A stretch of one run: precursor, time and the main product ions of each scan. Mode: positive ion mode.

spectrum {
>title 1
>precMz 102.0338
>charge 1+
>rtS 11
# m/e;Height
79.018;100
81.014;2
84.044;3
84.960;3
88.023;42
90.001;4
91.001;3
97.008;10
}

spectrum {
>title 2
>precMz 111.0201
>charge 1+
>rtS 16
# m/e;Height
79.018;100
83.049;10
88.004;76
88.023;50
97.009;44
}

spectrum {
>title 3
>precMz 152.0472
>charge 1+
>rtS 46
# m/e;Height
87.993;10
100.024;15
101.025;42
105.003;9
106.004;25
119.036;17
128.019;18
129.020;100
147.031;19
152.047;56
}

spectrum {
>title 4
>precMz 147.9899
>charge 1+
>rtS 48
# m/e;Height
84.960;7
88.953;100
102.022;2
106.963;25
124.974;13
128.019;4
130.017;7
147.990;2
}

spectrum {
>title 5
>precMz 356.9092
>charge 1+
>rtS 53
# m/e;Height
90.977;100
220.935;86
288.921;39
}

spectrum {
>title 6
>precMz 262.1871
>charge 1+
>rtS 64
# m/e;Height
86.060;12
118.086;53
128.082;13
145.108;100
262.187;2
}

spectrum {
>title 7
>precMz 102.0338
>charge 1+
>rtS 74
# m/e;Height
79.018;100
81.014;4
84.045;5
84.960;4
85.028;4
88.023;46
90.001;3
97.008;10
}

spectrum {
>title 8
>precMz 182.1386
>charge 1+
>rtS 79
# m/e;Height
96.972;12
112.967;100
130.977;45
136.076;15
138.055;34
140.961;28
158.972;41
163.940;31
164.071;12
176.981;56
}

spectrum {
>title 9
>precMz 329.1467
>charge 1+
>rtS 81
# m/e;Height
116.071;15
142.086;4
152.047;2
160.097;100
170.058;49
}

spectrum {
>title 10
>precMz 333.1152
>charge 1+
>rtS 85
# m/e;Height
105.925;1
126.055;2
127.099;2
138.055;2
149.060;17
150.063;14
187.058;3
227.201;7
333.115;100
}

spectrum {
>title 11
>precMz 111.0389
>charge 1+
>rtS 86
# m/e;Height
79.018;100
83.049;9
88.004;56
88.023;50
94.029;3
97.010;32
}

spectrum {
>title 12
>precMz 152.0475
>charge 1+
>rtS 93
# m/e;Height
84.960;2
88.004;5
97.010;4
110.060;3
115.963;1
119.036;1
128.986;1
129.020;3
146.996;1
152.047;100
}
